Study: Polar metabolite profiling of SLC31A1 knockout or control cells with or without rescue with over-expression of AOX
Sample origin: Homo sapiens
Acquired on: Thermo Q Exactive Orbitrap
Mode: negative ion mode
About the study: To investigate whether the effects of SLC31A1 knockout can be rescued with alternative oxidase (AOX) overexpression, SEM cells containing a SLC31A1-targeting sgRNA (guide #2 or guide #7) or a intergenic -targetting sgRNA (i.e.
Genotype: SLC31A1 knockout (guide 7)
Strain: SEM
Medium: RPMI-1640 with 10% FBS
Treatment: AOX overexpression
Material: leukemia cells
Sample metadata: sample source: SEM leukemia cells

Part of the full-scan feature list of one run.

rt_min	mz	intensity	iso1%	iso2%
2.29	178.984	3.9e5	-	-
2.29	133.041	3.4e5	-	-
2.29	178.999	3.3e5	-	-
2.29	149.072	3.0e5	-	-
2.29	150.044	2.5e5	-	-
2.29	497.093	1.9e5	20	-
2.29	178.928	1.7e5	-	-
2.29	137.063	1.7e5	-	-
2.29	117.046	1.4e5	-	-
2.29	267.099	1.1e5	-	-
2.29	748.535	1.1e5	-	-
2.29	173.119	1.1e5	-	-
2.29	219.041	1.0e5	-	-
2.29	229.024	1.0e5	-	-
2.29	143.980	9.6e4	-	-
2.29	584.111	9.4e4	43	-
2.29	244.986	8.5e4	-	-
2.29	339.084	8.0e4	-	-
2.32	166.071	4.1e5	-	-
2.32	137.061	1.1e5	-	-
2.32	146.025	1.0e5	-	-
2.32	85.004	8.9e4	-	-
2.34	381.982	5.9e5	-	-
2.34	179.001	3.6e5	-	-
2.34	148.988	3.4e5	-	-
2.34	182.987	2.1e5	-	-
2.34	179.056	1.9e5	-	-
2.34	130.017	1.3e5	-	-
2.34	257.981	1.2e5	-	-
2.34	202.109	1.1e5	-	-
2.34	130.059	1.1e5	-	-
2.34	199.098	1.1e5	-	-
2.34	71.890	1.0e5	-	-
2.34	168.984	8.9e4	-	-
2.34	114.020	8.6e4	-	-
2.37	226.181	8.6e4	-	-
2.39	135.051	2.6e5	-	-
2.39	378.982	1.1e5	-	-
2.39	150.998	1.1e5	-	-
2.39	304.057	9.6e4	-	-
2.39	290.991	9.1e4	-	-
2.39	183.103	8.2e4	-	-
2.39	248.080	7.8e4	-	-
2.41	648.986	4.8e5	-	-
2.42	147.057	6.6e5	-	-
2.42	123.010	1.9e5	-	-
2.42	131.072	1.1e5	-	-
2.44	135.062	3.0e5	-	-
2.44	93.035	2.1e5	-	-
2.44	169.087	1.0e5	-	-
2.44	105.046	8.3e4	-	-
2.44	116.080	8.0e4	-	-
2.47	380.056	4.6e5	18	-
2.47	148.946	1.7e5	-	-
2.47	483.024	1.5e5	-	-
2.47	167.046	1.3e5	-	-
2.47	166.015	1.3e5	-	-
2.47	149.044	1.2e5	-	-
2.47	413.943	1.1e5	-	-
2.47	148.985	9.8e4	-	-
2.47	604.047	9.4e4	-	-
2.47	88.988	8.8e4	-	-
2.47	306.968	8.4e4	-	-
2.47	168.013	8.3e4	-	-
2.49	126.012	6.2e5	-	-
2.49	192.067	2.5e5	-	-
2.49	122.025	2.3e5	-	-
2.49	121.999	1.2e5	-	-
2.49	153.031	1.0e5	-	-
2.49	120.994	9.7e4	-	-
2.49	452.969	8.0e4	-	-
2.52	261.937	7.0e5	-	-
2.52	178.984	4.7e5	-	-
2.52	179.989	3.6e5	-	-
2.52	128.009	2.2e5	-	-
2.52	310.003	2.0e5	-	-
2.52	115.040	2.0e5	-	-
2.52	149.042	1.8e5	-	-
2.52	173.002	1.2e5	-	-
2.52	767.549	1.1e5	-	-
2.52	147.067	9.7e4	-	-
2.52	119.025	7.9e4	-	-
2.54	193.062	7.3e5	-	-
2.54	83.014	6.2e5	-	-
2.54	179.000	3.9e5	-	-
2.54	407.002	2.5e5	-	-
2.54	135.063	2.0e5	-	-
2.54	151.001	1.8e5	-	-
2.54	247.073	1.7e5	-	-
2.54	178.980	1.6e5	-	-
2.54	588.052	1.3e5	-	-
2.54	151.040	1.2e5	-	-
2.54	222.972	1.1e5	-	-
2.54	260.050	1.1e5	-	-
2.54	194.006	8.9e4	-	-
2.54	366.058	8.3e4	-	-
2.54	95.025	8.0e4	-	-
2.57	163.052	8.2e5	-	-
2.57	91.022	7.0e5	-	-
2.57	143.072	1.3e5	-	-
2.57	290.061	1.2e5	-	-
2.57	171.067	1.2e5	-	-
2.57	345.067	7.9e4	-	-
2.59	179.000	3.9e5	-	-
2.59	149.000	3.5e5	-	-
2.59	162.993	1.9e5	-	-
2.59	174.997	1.4e5	-	-
2.59	180.999	1.2e5	-	-
2.59	87.045	1.2e5	-	-
2.59	140.036	1.1e5	-	-
2.62	122.995	6.7e5	-	-
2.62	113.024	4.9e5	-	-
2.62	137.036	3.9e5	-	-
2.62	179.992	3.8e5	-	-
2.62	365.065	3.4e5	-	-
2.62	468.954	3.2e5	-	-
2.62	148.024	2.5e5	-	-
2.62	118.030	2.0e5	-	-
2.62	123.015	8.8e4	-	-
2.62	167.083	7.8e4	-	-
2.64	243.016	1.2e5	-	-
2.64	219.078	1.1e5	-	-
2.64	163.986	1.1e5	-	-
2.64	185.119	9.6e4	-	-
2.64	132.987	8.8e4	-	-
2.67	133.995	4.0e5	-	-
2.67	364.988	2.6e5	-	-
2.67	847.007	2.2e5	-	-
2.67	192.013	1.5e5	-	-
2.67	649.989	1.2e5	-	-
2.67	129.031	1.0e5	-	-
2.67	196.007	9.5e4	-	-
2.67	135.099	8.2e4	-	-
2.67	169.087	8.0e4	-	-
2.69	101.061	4.9e5	-	-
2.69	353.050	3.2e5	-	-
2.69	121.983	2.8e5	-	-
2.69	144.030	2.7e5	-	-
2.69	149.991	2.1e5	-	-
2.69	209.003	2.1e5	-	-
2.69	84.009	1.6e5	-	-
2.69	89.027	1.1e5	-	-
2.69	102.002	1.1e5	-	-
2.69	131.071	1.0e5	-	-
2.69	131.035	9.0e4	-	-
2.69	297.026	8.5e4	-	-
2.69	223.029	7.8e4	-	-
2.72	178.984	4.5e5	-	-
2.72	166.015	1.1e5	-	-
2.72	178.979	1.0e5	-	-
2.72	128.993	9.9e4	-	-
2.72	163.077	8.7e4	-	-
2.72	108.004	7.8e4	-	-
2.74	121.030	1.0e6	-	-
2.74	87.009	8.4e5	-	-
2.74	339.030	6.1e5	16	3
2.74	533.992	3.5e5	-	-
2.74	221.022	1.6e5	-	-
2.74	191.047	1.3e5	-	-
2.74	171.067	1.1e5	-	-
2.74	73.029	9.9e4	-	-
2.74	194.005	9.2e4	-	-
2.74	236.068	8.6e4	-	-
2.77	149.994	4.0e5	-	-
2.77	397.948	3.8e5	-	-
2.77	563.021	2.4e5	33	18
2.77	135.002	2.2e5	-	-
2.77	150.998	1.6e5	-	-
2.77	552.093	1.2e5	-	-
2.77	415.008	1.2e5	-	-
2.77	534.995	1.1e5	-	-
2.77	185.155	9.9e4	-	-
2.77	182.987	9.9e4	-	-
2.77	742.543	9.1e4	-	-
2.77	223.980	8.5e4	-	-
2.77	325.014	8.5e4	-	-
2.77	225.981	7.8e4	-	-
2.79	179.046	4.8e5	-	-
2.79	190.055	3.3e5	-	-
2.79	130.931	1.9e5	-	-
2.79	399.058	1.0e5	-	-
2.79	88.988	9.0e4	-	-
2.81	253.047	4.2e5	-	-
2.81	240.052	9.4e4	-	-
2.82	522.083	1.4e5	-	-
2.82	120.995	1.4e5	-	-
2.82	185.082	9.1e4	-	-
2.82	251.013	8.3e4	-	-
2.82	287.998	8.2e4	-	-
2.84	148.988	3.6e5	-	-
2.84	153.992	1.4e5	-	-
2.84	213.982	1.1e5	-	-
2.84	442.933	1.0e5	-	-
2.84	178.051	9.9e4	-	-
2.84	185.119	9.2e4	-	-
2.84	186.114	8.3e4	-	-
2.86	490.882	5.7e5	-	-
2.87	209.057	1.0e6	-	-
2.87	411.964	9.1e5	-	-
2.87	412.956	5.6e5	-	-
2.87	257.050	5.2e5	-	-
2.87	366.971	5.1e5	-	-
2.87	136.041	1.8e5	-	-
2.87	198.041	1.8e5	-	-
2.87	492.878	1.5e5	14	-
2.87	127.985	1.1e5	-	-
2.87	142.051	1.1e5	-	-
2.87	223.073	9.9e4	-	-
2.87	99.045	9.0e4	-	-
2.87	167.046	8.7e4	-	-
2.89	290.979	4.4e5	-	-
2.89	179.000	3.7e5	-	-
2.89	378.989	3.6e5	-	-
2.89	320.973	2.8e5	-	-
2.89	139.052	1.2e5	-	-
2.89	131.035	1.1e5	-	-
2.89	141.983	9.2e4	-	-
2.91	287.041	8.6e4	-	-
2.92	128.035	7.6e5	-	-
2.92	257.031	5.0e5	-	-
2.92	98.025	2.8e5	-	-
2.92	219.041	1.3e5	-	-
2.92	96.970	1.2e5	-	-
2.92	491.884	1.2e5	-	-
2.92	238.072	1.1e5	-	-
2.92	223.025	1.0e5	-	-
2.92	213.041	1.0e5	-	-
2.92	152.055	1.0e5	-	-
2.92	197.013	7.9e4	-	-
2.92	254.051	7.8e4	-	-
2.94	413.961	8.5e4	-	-
2.94	319.970	1.7e6	-	-
2.94	122.003	8.7e5	-	-
2.94	366.979	7.5e5	-	-
2.94	116.035	4.7e5	-	-
2.94	392.987	3.1e5	-	-
2.94	274.057	3.0e5	-	-
2.94	137.025	2.2e5	-	-
2.94	166.985	2.1e5	-	-
2.94	383.967	2.0e5	-	-
2.94	204.981	1.8e5	-	-
2.94	321.966	1.6e5	-	-
2.94	145.051	1.3e5	-	-
2.94	73.030	1.0e5	-	-
2.94	196.026	9.3e4	-	-
2.94	293.078	8.6e4	-	-
2.94	143.035	8.5e4	-	-
2.94	259.034	8.4e4	-	-
2.96	461.908	5.0e5	-	-
2.96	480.892	9.4e4	-	-
2.97	167.994	8.3e5	-	-
2.97	166.999	4.9e5	-	-
2.97	178.984	4.0e5	-	-
2.97	186.005	1.7e5	-	-
2.97	191.020	1.1e5	-	-
2.97	311.089	1.1e5	-	-
2.97	129.031	1.0e5	-	-
2.97	368.974	8.0e4	-	-
2.99	414.920	2.2e5	-	-
2.99	124.992	1.4e6	-	-
2.99	194.011	1.4e6	-	-
2.99	117.056	1.4e5	-	-
2.99	436.047	1.2e5	-	-
2.99	672.911	9.8e4	-	-
2.99	454.057	9.5e4	-	-
2.99	323.090	9.4e4	-	-
3.02	171.030	2.2e5	-	-
3.02	153.987	1.9e5	-	-
3.02	149.042	1.7e5	-	-
3.02	151.001	1.5e5	-	-
3.02	126.988	8.6e4	-	-
3.04	89.024	9.8e5	-	-
3.04	216.933	3.5e5	-	-
3.04	106.996	2.1e5	-	-
3.04	344.980	1.0e5	-	-
3.04	185.112	8.3e4	-	-
3.04	153.959	7.7e4	-	-
3.07	274.984	1.3e6	-	-
3.07	135.030	1.2e6	-	-
3.07	117.019	9.0e5	-	-
3.07	161.009	5.3e5	-	-
3.07	169.015	5.1e5	-	-
3.07	150.986	4.6e5	-	-
3.07	147.057	4.1e5	-	-
3.07	886.860	3.1e5	-	-
3.07	109.987	1.4e5	-	-
3.07	137.998	1.2e5	-	-
3.09	646.989	1.7e6	32	15
3.09	220.019	1.3e6	-	-
3.09	136.994	1.3e6	-	-
3.09	242.013	8.3e5	-	-
3.09	426.914	7.9e5	-	-
3.09	154.015	7.5e5	-	-
3.09	151.005	4.6e5	-	-
3.09	179.000	4.2e5	-	-
3.09	382.974	3.9e5	-	-
3.09	165.997	3.5e5	-	-
3.09	71.014	3.3e5	-	-
3.09	462.901	3.3e5	-	-
3.09	426.899	2.7e5	-	-
3.09	151.994	2.6e5	-	-
3.09	448.920	2.5e5	-	-
3.09	140.971	2.2e5	-	-
3.09	427.168	2.1e5	-	-
3.09	766.546	2.0e5	-	-
3.09	263.955	1.4e5	-	-
3.09	229.036	8.8e4	-	-
3.11	396.999	6.9e5	25	-
3.11	552.936	1.3e5	-	-
3.11	333.014	1.7e6	17	-
3.11	152.972	1.5e6	-	-
3.11	426.968	9.8e5	-	-
3.11	151.964	9.6e5	-	-
3.11	184.970	3.7e5	-	-
3.11	149.000	3.6e5	-	-
3.11	165.993	3.5e5	-	-
3.11	876.870	3.4e5	31	-
3.11	152.983	3.0e5	-	-
3.11	454.970	2.7e5	36	-
3.11	106.736	2.7e5	-	-
3.11	186.965	2.7e5	-	-
3.11	269.031	2.4e5	-	-
3.11	124.003	1.9e5	-	-
3.11	349.010	1.8e5	-	-
3.11	404.930	1.2e5	-	-
3.11	597.014	1.0e5	-	-
3.11	341.100	9.5e4	-	-
3.13	426.985	5.4e5	-	-
3.14	426.962	7.4e5	-	-
3.14	260.923	6.0e5	-	-
3.14	76.970	4.0e5	-	-
3.14	332.007	3.6e5	-	-
3.14	85.030	2.8e5	-	-
3.14	133.051	2.8e5	-	-
3.14	425.997	2.7e5	-	-
3.14	426.704	2.6e5	-	-
3.14	265.029	2.2e5	-	-
3.14	83.991	2.1e5	-	-
3.14	370.036	1.9e5	-	-
3.14	127.968	1.8e5	-	-
3.14	857.889	1.7e5	-	-
3.14	145.051	1.6e5	-	-
3.14	425.005	1.4e5	-	-
3.14	649.990	7.9e4	-	-
3.16	854.889	1.3e6	43	36
3.16	294.961	1.3e6	15	-
3.16	187.961	5.1e5	-	-
3.16	322.981	3.5e5	-	-
3.16	157.962	2.4e5	-	-
3.16	821.580	2.2e5	-	-
3.16	185.029	1.4e5	-	-
3.16	223.981	1.1e5	-	-
3.18	347.035	1.6e5	-	-
3.19	430.931	9.4e5	-	-
3.19	156.966	7.6e5	-	-
3.19	80.965	6.6e5	-	-
3.19	367.971	5.6e5	-	-
3.19	153.989	4.3e5	-	-
3.19	87.045	3.0e5	-	-
3.19	184.955	2.8e5	-	-
3.19	88.004	2.6e5	-	-
3.19	113.960	2.0e5	-	-
3.19	325.020	1.8e5	-	-
3.19	227.202	1.8e5	-	-
3.19	144.959	1.7e5	-	-
3.19	456.972	1.1e5	-	-
3.21	299.041	1.9e5	-	-
3.21	128.964	1.2e6	-	-
3.21	139.989	7.5e5	-	-
3.21	155.963	5.4e5	-	-
3.21	844.898	2.7e5	-	-
3.21	180.996	2.7e5	-	-
3.21	153.040	1.8e5	-	-
3.21	108.975	1.8e5	-	-
3.21	108.995	1.7e5	-	-
3.21	228.051	1.4e5	-	-
3.23	426.878	7.8e5	-	-
3.23	382.006	1.8e5	-	-
3.24	127.972	7.5e5	-	-
3.24	122.995	7.0e5	-	-
3.24	114.968	6.6e5	-	-
3.24	291.950	3.6e5	-	-
3.24	431.934	2.9e5	-	-
3.24	141.955	2.9e5	-	-
3.24	179.057	2.6e5	-	-
3.26	427.172	2.5e5	-	-
3.26	416.948	3.8e5	-	-
3.26	145.014	3.5e5	-	-
3.26	199.976	2.3e5	-	-
3.29	293.968	1.4e6	-	-
3.29	152.983	5.7e5	-	-
3.29	211.073	5.6e5	-	-
3.30	520.963	4.3e5	-	-
3.31	185.961	1.1e6	-	-
3.31	130.023	1.1e6	-	-
3.31	138.989	7.6e5	-	-
3.31	139.964	6.0e5	-	-
3.31	290.957	3.6e5	-	-
3.33	339.084	7.0e5	-	-
3.33	394.741	6.1e5	-	-
